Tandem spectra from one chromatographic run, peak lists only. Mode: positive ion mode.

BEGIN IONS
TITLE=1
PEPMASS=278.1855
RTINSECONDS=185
91.053 23
105.069 39
117.068 42
129.068 14
155.085 27
178.077 30
179.084 35
191.085 100
192.091 27
193.100 15
203.085 31
204.093 33
205.100 58
217.101 13
218.109 71
219.112 14
233.132 62
234.135 13
END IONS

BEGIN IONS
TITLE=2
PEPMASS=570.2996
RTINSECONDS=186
161.132 17
165.091 5
255.211 11
273.220 37
274.223 9
383.293 32
384.294 7
412.321 31
413.324 8
430.331 100
431.332 27
432.342 5
472.343 12
490.353 47
491.355 16
510.287 16
552.305 5
570.303 9
END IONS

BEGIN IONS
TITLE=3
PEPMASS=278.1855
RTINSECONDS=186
91.053 24
105.068 39
115.053 13
117.069 49
129.068 18
155.085 29
178.077 33
179.084 37
191.085 100
192.091 30
193.101 20
203.085 38
204.093 38
205.100 58
217.100 14
218.108 67
233.132 56
234.136 13
END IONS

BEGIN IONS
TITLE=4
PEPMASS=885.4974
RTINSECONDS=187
155.067 6
180.102 19
303.172 6
343.119 6
343.167 32
344.171 9
456.260 10
466.229 11
468.249 100
469.253 17
581.331 14
593.332 72
594.340 33
635.343 9
760.432 43
761.433 20
762.431 10
883.507 11
END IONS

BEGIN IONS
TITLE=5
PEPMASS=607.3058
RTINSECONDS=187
166.087 12
168.101 13
180.102 10
293.186 9
299.139 18
301.154 11
315.050 100
316.056 19
346.188 6
348.207 12
406.210 15
421.236 12
464.219 43
465.223 38
466.229 18
480.215 8
589.303 18
590.301 6
END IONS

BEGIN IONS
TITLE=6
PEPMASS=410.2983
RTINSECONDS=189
121.067 54
123.039 50
128.044 43
134.064 41
159.118 48
165.053 57
201.066 44
206.035 100
208.060 52
208.094 51
209.073 50
215.114 60
223.089 63
227.130 42
285.113 45
334.079 51
339.218 43
394.314 40
END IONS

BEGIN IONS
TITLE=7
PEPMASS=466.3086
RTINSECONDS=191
158.081 27
159.118 17
185.133 18
199.147 31
201.161 17
209.132 42
211.147 14
213.164 32
227.143 37
227.178 18
241.197 18
295.204 14
295.240 14
319.241 67
337.253 100
338.254 26
412.284 95
413.287 30
END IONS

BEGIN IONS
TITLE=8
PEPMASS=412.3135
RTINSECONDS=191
91.048 23
112.074 100
113.070 23
120.081 27
135.114 34
145.067 22
157.102 36
161.132 48
197.137 25
199.154 31
213.123 31
255.210 69
271.209 46
288.123 30
288.153 26
382.175 24
394.311 65
410.304 51
END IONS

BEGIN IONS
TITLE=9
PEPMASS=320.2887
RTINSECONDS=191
91.015 5
91.054 27
95.084 5
152.102 5
160.003 5
165.059 10
207.044 7
228.139 7
228.232 100
229.236 19
301.199 5
320.293 47
END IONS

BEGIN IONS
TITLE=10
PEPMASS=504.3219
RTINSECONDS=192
147.119 8
161.132 30
173.131 7
179.070 12
192.102 10
193.087 7
196.098 9
210.112 10
255.211 28
256.210 7
273.220 100
274.221 24
357.279 7
415.285 10
426.297 8
444.309 69
445.313 18
486.324 10
END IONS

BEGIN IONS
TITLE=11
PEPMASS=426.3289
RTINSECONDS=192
107.084 11
133.105 8
134.093 33
135.094 8
136.074 36
136.110 67
147.114 10
161.131 27
163.110 9
180.105 8
255.211 51
256.214 11
271.204 10
273.224 29
408.325 100
409.294 15
409.328 26
410.303 18
END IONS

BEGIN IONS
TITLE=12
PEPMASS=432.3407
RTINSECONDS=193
112.075 12
147.115 3
161.132 6
162.128 3
255.212 8
271.205 7
272.210 3
273.221 6
412.321 14
413.325 6
414.336 100
415.339 31
416.341 4
430.329 4
END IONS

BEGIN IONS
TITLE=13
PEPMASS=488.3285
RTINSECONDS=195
121.064 9
161.132 30
165.090 9
178.121 6
271.205 89
272.210 18
273.221 10
381.278 37
382.282 11
383.289 7
410.304 40
411.308 14
412.318 7
428.316 100
429.317 32
430.330 19
470.325 15
488.335 34
END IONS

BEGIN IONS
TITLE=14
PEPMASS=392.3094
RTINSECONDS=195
107.082 20
109.099 29
119.085 16
121.100 23
133.100 29
135.116 37
147.116 29
149.135 19
161.130 23
201.164 17
211.147 17
215.177 38
221.154 26
247.167 38
261.184 23
357.277 100
358.284 29
374.303 25
END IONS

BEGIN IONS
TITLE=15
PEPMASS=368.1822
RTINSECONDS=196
91.055 17
95.087 16
116.074 13
117.070 14
119.084 19
131.015 21
131.081 12
132.011 100
145.100 17
161.132 16
178.160 12
187.146 13
204.169 11
262.159 38
308.167 39
309.165 10
322.183 33
368.187 16
END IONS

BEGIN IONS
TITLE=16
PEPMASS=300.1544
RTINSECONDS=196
103.052 6
115.052 6
123.040 4
131.046 11
131.083 4
138.092 12
141.069 60
142.072 11
145.106 3
149.062 8
169.065 100
170.067 15
173.056 5
187.078 11
197.060 31
198.063 6
215.070 22
243.148 4
END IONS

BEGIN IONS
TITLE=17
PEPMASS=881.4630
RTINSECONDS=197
155.069 88
168.098 25
180.101 33
194.117 31
229.145 30
287.147 25
343.167 27
412.320 63
464.216 29
466.242 44
589.298 40
590.302 29
593.331 37
718.384 25
756.403 83
758.402 27
879.389 27
879.461 100
END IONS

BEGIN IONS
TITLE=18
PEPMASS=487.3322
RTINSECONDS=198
135.078 18
145.098 12
147.079 15
147.120 14
161.105 12
161.132 45
175.145 12
255.208 53
271.206 51
273.221 100
381.280 21
383.296 21
410.303 16
412.320 44
428.314 55
430.331 31
443.316 16
470.326 13
END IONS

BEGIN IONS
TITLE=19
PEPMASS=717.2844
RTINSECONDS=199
120.080 36
157.094 24
159.062 24
168.102 27
216.096 25
225.136 34
239.155 28
317.163 24
329.150 26
332.141 28
400.133 28
424.268 28
580.270 100
581.277 56
638.310 32
640.330 25
715.213 26
715.314 25
END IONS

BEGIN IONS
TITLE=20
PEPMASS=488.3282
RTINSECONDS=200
121.064 8
161.096 8
161.132 25
165.090 7
255.211 7
271.205 72
272.209 14
273.221 12
381.279 33
382.282 8
383.293 5
410.306 38
411.307 11
412.320 8
428.316 100
429.319 29
430.329 22
470.326 13
END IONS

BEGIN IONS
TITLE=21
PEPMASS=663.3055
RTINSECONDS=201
109.029 6
141.054 6
163.077 7
180.102 12
219.119 8
271.133 8
331.159 7
343.161 35
344.100 6
344.174 100
345.155 8
345.183 7
415.223 8
469.261 12
470.256 5
520.192 8
538.189 5
661.412 10
END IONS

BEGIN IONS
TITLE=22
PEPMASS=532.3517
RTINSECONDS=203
121.061 17
133.100 13
147.115 13
161.130 25
164.107 12
165.089 14
243.108 12
271.203 14
297.220 52
298.219 17
315.232 66
316.236 12
425.302 48
454.330 48
472.341 100
473.340 25
514.356 23
530.354 14
END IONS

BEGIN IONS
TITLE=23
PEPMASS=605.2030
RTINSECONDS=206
126.089 4
315.051 15
316.058 2
406.092 4
407.093 2
479.118 5
480.128 100
481.131 27
482.135 5
605.211 5
END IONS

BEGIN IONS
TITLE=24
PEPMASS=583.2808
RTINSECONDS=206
155.070 8
185.135 8
267.154 10
378.134 9
422.152 8
521.294 34
522.294 11
523.272 100
524.273 33
537.273 9
537.316 10
539.304 13
558.012 32
565.280 96
566.278 26
567.278 10
581.281 20
581.365 17
END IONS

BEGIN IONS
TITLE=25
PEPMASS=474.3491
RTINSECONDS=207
131.085 4
147.115 5
149.095 13
161.131 23
162.132 4
163.111 8
255.211 25
256.214 5
273.221 89
274.225 19
385.310 28
386.313 7
396.327 15
397.315 6
414.336 100
415.339 29
456.348 11
457.353 3
END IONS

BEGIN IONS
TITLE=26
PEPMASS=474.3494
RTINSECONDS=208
131.085 7
147.115 5
149.095 18
161.132 29
162.131 6
163.111 11
255.211 29
256.214 5
273.221 100
274.225 19
385.309 24
386.314 8
396.326 15
397.320 6
414.336 93
415.339 28
416.341 4
456.347 12
END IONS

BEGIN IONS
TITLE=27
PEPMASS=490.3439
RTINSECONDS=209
121.063 4
161.095 4
161.132 6
165.091 5
178.122 4
255.210 28
256.214 5
273.221 41
274.224 8
383.294 27
384.298 8
412.320 29
413.323 9
430.331 100
431.335 30
432.337 4
472.342 15
473.346 5
END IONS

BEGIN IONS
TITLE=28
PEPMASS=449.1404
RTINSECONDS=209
143.080 6
145.103 12
159.118 6
180.101 6
192.093 7
258.031 15
259.038 11
260.028 9
286.026 100
287.030 20
288.024 33
289.027 7
289.220 6
318.054 29
319.057 6
337.027 22
364.091 11
393.082 8
END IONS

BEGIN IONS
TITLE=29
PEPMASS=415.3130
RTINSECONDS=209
107.084 5
114.090 6
124.111 6
126.127 9
133.100 5
135.115 5
145.100 7
147.116 16
159.116 10
161.132 87
162.134 8
173.131 8
255.210 72
256.212 11
273.221 100
274.225 17
398.341 89
399.344 23
END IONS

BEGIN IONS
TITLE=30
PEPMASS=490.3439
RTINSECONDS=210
121.064 5
147.116 4
161.095 5
161.131 8
165.091 6
178.122 6
255.211 34
256.214 7
273.221 49
274.224 9
383.294 28
384.298 8
412.321 31
413.323 9
430.331 100
431.335 28
472.342 15
473.344 5
END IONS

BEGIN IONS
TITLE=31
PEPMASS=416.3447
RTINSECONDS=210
114.090 9
124.110 7
126.127 10
133.100 6
135.116 6
145.100 6
147.116 16
159.116 12
161.131 100
162.135 13
163.111 5
173.132 7
255.211 74
256.214 13
273.221 96
274.224 18
398.341 90
399.344 25
END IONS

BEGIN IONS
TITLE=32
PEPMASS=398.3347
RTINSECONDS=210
98.095 100
END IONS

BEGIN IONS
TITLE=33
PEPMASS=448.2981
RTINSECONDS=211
131.086 11
145.101 41
147.116 15
157.098 11
199.150 12
201.164 21
213.161 17
215.184 17
271.203 23
289.216 12
309.123 22
309.257 100
310.260 22
319.243 17
337.027 16
337.254 18
355.261 32
356.261 11
END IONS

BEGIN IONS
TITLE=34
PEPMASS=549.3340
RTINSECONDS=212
180.104 6
241.172 5
245.164 11
257.166 40
285.160 20
286.164 9
299.175 33
300.183 83
301.186 12
303.168 4
350.224 5
364.238 5
406.246 7
422.242 5
424.260 100
425.265 32
426.268 10
547.361 9
END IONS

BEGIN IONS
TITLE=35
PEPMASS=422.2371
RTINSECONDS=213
108.081 6
130.064 100
131.067 11
150.091 5
168.102 40
169.104 4
180.102 32
181.104 4
275.174 4
293.184 6
295.143 4
END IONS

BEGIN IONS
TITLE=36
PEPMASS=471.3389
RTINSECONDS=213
121.101 19
131.084 19
145.100 19
147.116 18
149.095 18
161.132 34
175.148 15
177.164 16
187.147 21
189.162 19
201.163 23
205.157 30
255.211 21
273.220 100
385.310 26
396.328 16
414.336 94
456.351 17
END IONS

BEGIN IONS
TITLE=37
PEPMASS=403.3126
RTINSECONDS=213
385.312 2
400.357 85
401.360 100
END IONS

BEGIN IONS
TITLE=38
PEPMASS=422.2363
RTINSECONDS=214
108.080 7
130.064 100
131.068 8
150.091 6
168.101 35
169.104 4
180.101 32
181.107 3
258.032 4
286.027 20
287.031 4
288.023 5
293.187 4
295.143 4
318.054 3
END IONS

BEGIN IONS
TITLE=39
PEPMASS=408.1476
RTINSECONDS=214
205.076 2
206.083 6
207.092 2
235.087 3
263.081 100
264.084 17
281.093 25
282.096 4
291.077 6
309.086 18
310.094 4
362.151 2
END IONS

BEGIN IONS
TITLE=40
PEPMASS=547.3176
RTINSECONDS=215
255.149 36
256.153 7
271.144 3
362.223 3
422.243 100
423.247 28
424.250 4
END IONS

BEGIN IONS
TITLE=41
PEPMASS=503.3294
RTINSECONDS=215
241.170 3
255.185 100
256.192 38
257.197 8
273.219 7
378.253 4
379.261 11
380.265 11
381.269 2
444.308 5
503.335 8
END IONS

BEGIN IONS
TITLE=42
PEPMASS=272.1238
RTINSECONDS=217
107.086 3
115.052 28
116.058 3
135.043 47
137.079 3
143.048 26
159.042 11
171.042 37
171.078 3
172.045 3
173.058 14
174.118 3
187.147 3
197.110 3
201.054 100
202.057 15
241.114 3
272.128 8
END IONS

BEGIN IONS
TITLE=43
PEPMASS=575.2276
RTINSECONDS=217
166.087 3
180.104 5
187.081 3
198.056 3
270.077 3
273.217 3
304.116 6
312.084 8
330.099 53
331.101 13
449.218 3
450.050 3
450.153 100
451.158 26
452.163 7
463.186 3
572.011 3
573.316 4
END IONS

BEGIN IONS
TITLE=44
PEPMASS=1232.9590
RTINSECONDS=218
125.060 9
133.088 8
155.069 100
159.064 11
173.079 21
185.076 8
191.093 13
199.095 14
203.088 8
205.108 20
213.116 18
249.136 8
250.138 8
257.134 8
299.058 8
305.080 9
506.158 9
619.236 12
END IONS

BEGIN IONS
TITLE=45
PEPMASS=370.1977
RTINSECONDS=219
86.005 15
91.052 12
93.068 12
105.070 20
116.069 20
119.083 12
132.009 100
133.012 12
133.098 11
145.103 13
146.027 21
160.040 13
161.131 15
189.163 15
221.139 13
264.178 46
310.183 54
324.198 26
END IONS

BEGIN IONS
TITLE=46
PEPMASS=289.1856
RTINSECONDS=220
199.086 35
200.094 12
213.103 46
214.105 19
215.116 12
215.152 13
227.119 13
228.125 78
229.133 27
230.140 13
231.146 13
243.149 94
244.152 19
257.165 39
258.171 100
259.145 35
259.172 28
289.189 15
END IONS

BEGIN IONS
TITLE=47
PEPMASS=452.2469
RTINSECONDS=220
123.044 5
130.061 5
132.078 4
145.051 11
158.070 3
160.075 100
161.079 11
161.134 4
168.098 4
173.134 4
180.099 7
199.111 4
201.163 5
203.173 3
253.191 4
280.135 3
325.155 5
399.322 4
END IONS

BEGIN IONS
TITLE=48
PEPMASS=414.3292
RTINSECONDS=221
114.090 10
126.125 17
145.099 8
147.117 13
149.130 8
161.133 96
162.136 14
171.114 8
213.163 9
253.194 13
255.209 42
271.206 79
272.211 20
273.040 10
273.221 23
396.325 100
397.329 20
398.338 29
END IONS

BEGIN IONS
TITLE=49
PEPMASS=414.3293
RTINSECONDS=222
114.091 16
124.111 7
126.127 8
147.116 8
149.131 11
159.114 9
161.132 100
162.135 12
213.163 7
253.196 14
255.211 20
271.205 88
272.209 20
273.217 16
396.324 72
397.328 20
398.340 16
412.358 7
END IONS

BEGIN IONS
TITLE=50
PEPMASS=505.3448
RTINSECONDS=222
241.169 5
255.185 100
256.192 62
257.196 14
378.256 3
379.258 3
380.268 10
381.278 11
382.283 5
503.341 4
END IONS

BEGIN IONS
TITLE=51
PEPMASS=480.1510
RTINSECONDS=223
149.067 17
149.096 48
151.074 19
175.111 13
189.126 29
191.104 14
201.082 27
213.162 15
270.102 41
270.139 48
271.146 20
272.148 13
298.134 39
314.168 19
358.117 13
392.143 100
393.153 19
394.151 12
END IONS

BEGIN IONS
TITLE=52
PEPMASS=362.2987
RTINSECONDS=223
84.079 4
91.052 35
110.068 5
119.080 5
157.102 5
164.071 5
170.098 5
189.159 4
201.129 5
206.037 5
260.133 5
270.244 100
271.242 5
272.142 5
291.280 10
339.221 10
END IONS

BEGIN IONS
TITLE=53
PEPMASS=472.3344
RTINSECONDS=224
121.099 6
131.083 9
149.093 17
161.096 7
161.132 39
163.112 9
201.159 6
213.163 5
271.206 100
272.210 11
355.262 6
383.295 26
394.311 13
412.320 85
413.322 24
414.329 5
454.320 6
472.341 23
END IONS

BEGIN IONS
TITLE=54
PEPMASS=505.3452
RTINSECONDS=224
119.085 4
123.115 3
136.070 3
173.132 2
199.141 3
219.147 4
241.167 6
255.185 100
256.191 93
257.197 15
258.194 3
283.144 3
378.253 4
380.265 12
381.276 18
382.280 8
503.340 9
505.349 15
END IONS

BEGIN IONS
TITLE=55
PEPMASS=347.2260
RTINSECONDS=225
130.065 16
136.062 9
146.060 12
149.071 49
158.059 18
159.066 19
161.070 16
172.076 9
175.086 100
176.088 10
192.064 27
218.081 60
219.083 12
221.092 47
244.205 16
270.187 14
287.212 32
330.208 12
END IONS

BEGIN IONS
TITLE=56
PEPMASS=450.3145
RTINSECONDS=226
107.085 23
147.118 23
149.130 36
158.080 23
161.132 33
175.146 23
177.126 25
189.162 26
199.148 20
201.164 79
213.162 23
215.180 38
239.178 22
321.257 61
339.267 100
340.274 29
414.300 98
415.305 36
END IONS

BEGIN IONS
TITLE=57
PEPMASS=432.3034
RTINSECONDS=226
145.100 14
147.116 18
158.081 12
159.118 11
161.134 33
185.131 16
187.146 12
201.163 17
202.169 12
213.162 13
215.181 19
255.211 22
273.219 16
321.257 14
339.268 17
412.357 18
413.363 11
430.365 100
END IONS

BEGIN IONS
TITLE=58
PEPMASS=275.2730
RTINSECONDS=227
88.075 23
98.975 10
102.090 24
106.086 27
134.061 10
134.099 17
137.060 21
173.100 10
183.094 10
212.238 12
230.248 30
256.265 100
257.164 9
257.267 27
275.276 79
END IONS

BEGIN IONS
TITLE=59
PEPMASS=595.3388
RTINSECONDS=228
166.086 2
180.101 100
181.105 13
303.169 16
304.175 3
345.179 3
470.264 8
471.267 3
END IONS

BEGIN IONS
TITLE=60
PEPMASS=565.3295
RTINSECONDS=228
122.094 9
149.083 9
150.089 17
180.101 100
181.104 8
245.165 14
247.179 11
261.163 15
273.161 19
275.173 17
291.169 69
292.173 27
293.175 11
362.220 7
420.229 16
421.237 10
545.311 7
563.348 11
END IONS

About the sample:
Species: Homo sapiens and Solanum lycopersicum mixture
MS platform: maXis
Sample: material: mixture of human serum (NIST SRM 1950), human fecal extracts and tomato seedling extract; extract: 70/30 methanol/water, SPE Oasis HLB; serum percent: 0
Data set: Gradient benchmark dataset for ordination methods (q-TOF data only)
